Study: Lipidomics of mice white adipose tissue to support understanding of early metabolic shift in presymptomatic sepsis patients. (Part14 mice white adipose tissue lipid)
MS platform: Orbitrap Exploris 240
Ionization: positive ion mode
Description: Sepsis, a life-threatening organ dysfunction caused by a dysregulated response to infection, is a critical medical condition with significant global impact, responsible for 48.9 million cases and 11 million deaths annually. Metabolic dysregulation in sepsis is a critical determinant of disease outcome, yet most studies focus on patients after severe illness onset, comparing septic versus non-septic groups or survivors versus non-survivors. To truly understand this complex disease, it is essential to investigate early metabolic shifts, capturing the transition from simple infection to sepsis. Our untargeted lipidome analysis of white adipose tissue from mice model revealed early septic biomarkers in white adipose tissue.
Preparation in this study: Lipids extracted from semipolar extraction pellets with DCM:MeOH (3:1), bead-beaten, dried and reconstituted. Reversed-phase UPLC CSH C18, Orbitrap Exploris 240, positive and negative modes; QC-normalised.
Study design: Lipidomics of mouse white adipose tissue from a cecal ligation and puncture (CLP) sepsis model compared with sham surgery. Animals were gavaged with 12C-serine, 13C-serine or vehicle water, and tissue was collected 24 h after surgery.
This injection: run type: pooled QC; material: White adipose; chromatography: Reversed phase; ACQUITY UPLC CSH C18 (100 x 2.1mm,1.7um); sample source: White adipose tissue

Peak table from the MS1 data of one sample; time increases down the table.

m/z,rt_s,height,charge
1185.351,574,9.6e5,2
204.567,574,8.9e5,-
891.211,574,6.2e6,1
798.542,574,5.9e6,-
864.266,574,5.5e6,1
860.329,574,4.7e6,1
299.062,574,3.9e6,1
819.358,574,3.1e6,-
820.359,574,2.7e6,1
359.028,574,2.6e6,1
429.089,574,1.3e6,-
285.010,574,1.1e6,-
919.558,574,1.1e6,-
798.595,574,1.1e6,-
1151.861,574,1.0e6,2
859.306,574,1.0e6,-
864.319,574,9.4e5,-
205.072,574,7.3e5,-
204.818,574,7.2e5,-
813.550,574,6.8e5,2
805.160,574,6.6e5,-
930.247,575,5.5e6,1
819.177,575,4.2e6,-
820.175,575,3.7e6,1
819.199,575,3.4e6,1
355.070,575,2.6e6,1
682.542,575,2.3e6,1
841.207,575,1.8e6,1
503.107,575,1.2e6,-
850.555,575,1.2e6,1
818.639,575,1.1e6,-
803.255,575,9.5e5,-
227.450,575,9.5e5,-
833.295,575,8.8e5,-
844.294,575,8.6e5,-
504.109,575,8.4e5,-
832.291,575,7.3e5,-
430.089,575,6.8e5,-
874.343,576,5.0e6,1
801.161,576,4.2e6,-
985.310,576,2.7e6,-
844.536,576,1.8e6,-
840.209,576,1.6e6,-
910.225,576,1.5e6,1
758.222,576,1.1e6,1
204.823,576,9.1e5,-
730.538,576,8.4e5,-
449.436,576,8.1e5,-
944.539,576,7.7e5,-
225.043,576,6.8e5,-
765.598,576,6.4e5,-
399.770,576,1.1e6,2
281.051,576,1.0e6,-
752.559,576,7.8e5,-
845.292,577,1.3e6,-
738.543,577,6.4e5,-
729.124,577,5.8e5,-
802.162,578,3.5e6,1
986.309,578,1.7e6,1
947.180,578,1.4e6,1
628.494,578,1.1e6,-
1064.213,578,6.4e5,-
954.282,578,5.9e6,1
982.311,578,5.8e6,1
968.295,578,2.7e6,1
1000.268,579,7.2e6,1
909.231,579,1.3e6,-
875.182,579,8.8e5,1
1044.203,579,5.8e6,1
1030.171,579,2.1e6,-
931.199,579,1.2e6,1
1030.296,579,7.5e5,-
965.230,579,6.3e5,1
224.128,580,9.9e5,-
894.299,580,7.9e5,-
629.498,580,5.8e5,-
1100.267,581,1.5e6,1
1057.331,581,1.3e6,1
983.246,581,7.3e5,-
936.306,581,2.8e6,1
1056.331,581,1.2e6,-
556.530,581,8.8e5,1
1028.297,581,8.6e5,-
658.540,581,7.5e5,-
1028.173,582,2.0e6,1
1031.172,582,1.5e6,-
540.526,584,8.2e5,-
603.439,585,1.0e6,1
560.502,585,4.1e6,1
794.606,585,7.5e5,-
670.241,585,7.0e5,-
1180.188,585,6.7e5,1
1161.233,586,4.0e6,1
611.609,586,2.9e6,1
587.465,586,1.6e6,1
726.543,586,1.2e6,-
791.562,586,1.1e6,-
576.475,586,9.0e5,1
520.509,587,7.6e6,1
1132.201,587,4.0e6,1
954.302,587,1.3e6,-
952.301,587,1.1e6,-
953.304,587,1.1e6,-
1146.215,587,1.0e6,1
583.513,587,1.0e6,1
632.525,587,7.4e5,-
1030.276,587,5.8e5,-
768.554,587,1.2e6,1
360.363,587,6.5e5,-
1160.232,588,3.6e6,-
727.547,588,5.8e5,-
980.334,589,7.3e5,-
832.582,590,4.0e6,1
790.560,590,2.3e6,-
808.584,590,2.0e6,1
907.243,590,1.2e6,-
789.610,591,2.5e6,-
929.267,591,1.7e6,1
864.252,591,7.1e5,1
848.557,591,8.4e5,1
1194.220,591,8.2e5,-
1085.236,591,7.5e5,-
1197.221,591,6.7e5,-
967.320,591,6.6e5,-
894.554,591,5.6e5,-
794.560,592,1.9e6,1
1084.237,592,6.8e5,-
1032.171,593,8.6e5,-
908.197,593,1.0e6,-
863.254,593,7.9e5,-
1164.138,593,7.0e5,1
770.607,593,6.6e5,-
915.116,594,7.9e6,1
877.160,594,5.0e6,1
896.300,594,1.2e6,1
895.094,594,1.0e6,-
896.092,594,9.4e5,-
926.215,594,6.1e6,1
899.139,594,3.1e6,-
901.135,595,3.7e6,1
900.141,595,3.0e6,-
896.278,595,8.8e5,-
1066.135,595,7.2e5,-
862.253,596,1.1e6,-
1195.220,596,1.0e6,1
836.616,596,4.6e6,1
910.204,596,1.2e6,-
928.212,596,9.7e5,-
1256.188,596,7.1e5,-
594.244,596,5.7e5,1
909.202,597,8.1e5,-
1073.236,598,3.8e6,1
920.203,598,3.7e6,1
1077.226,598,6.3e5,-
1070.218,598,6.1e5,1
1067.134,598,7.9e5,1
838.621,598,6.8e5,1
815.214,599,4.8e6,1
853.250,599,1.9e6,1
1065.133,599,7.1e5,-
1100.266,600,3.3e6,1
1086.245,600,1.3e6,1
1072.234,600,3.7e6,-
1075.231,600,2.1e6,1
878.287,600,8.9e5,1
582.509,601,6.7e6,1
610.540,601,7.7e5,1
587.465,602,3.4e6,1
603.439,602,2.1e6,1
936.305,606,1.5e6,1
939.304,606,7.5e5,-
878.241,606,7.4e5,1
1032.278,606,2.4e6,1
1023.176,607,6.3e5,1
1002.247,608,5.9e6,1
760.238,608,5.3e6,1
1058.312,608,3.2e6,1
1044.293,610,2.4e6,1
1074.294,610,8.1e5,-
1030.280,610,3.5e6,1
750.543,610,1.3e6,1
1026.284,612,5.8e6,1
998.249,612,6.2e5,1
1006.167,612,5.3e6,-
991.183,612,2.7e6,-
990.188,612,1.7e6,-
795.608,612,1.2e6,1
748.587,612,1.2e6,-
1075.296,612,8.6e5,1
1001.270,612,7.9e5,-
1040.300,613,5.4e6,1
1011.251,613,1.7e6,-
805.575,613,6.5e5,1
870.553,613,1.1e6,1
726.542,613,1.1e6,1
768.555,613,7.2e5,1
1005.166,614,5.4e6,-
1007.164,614,5.0e6,1
968.213,614,2.4e6,1
967.211,614,2.4e6,-
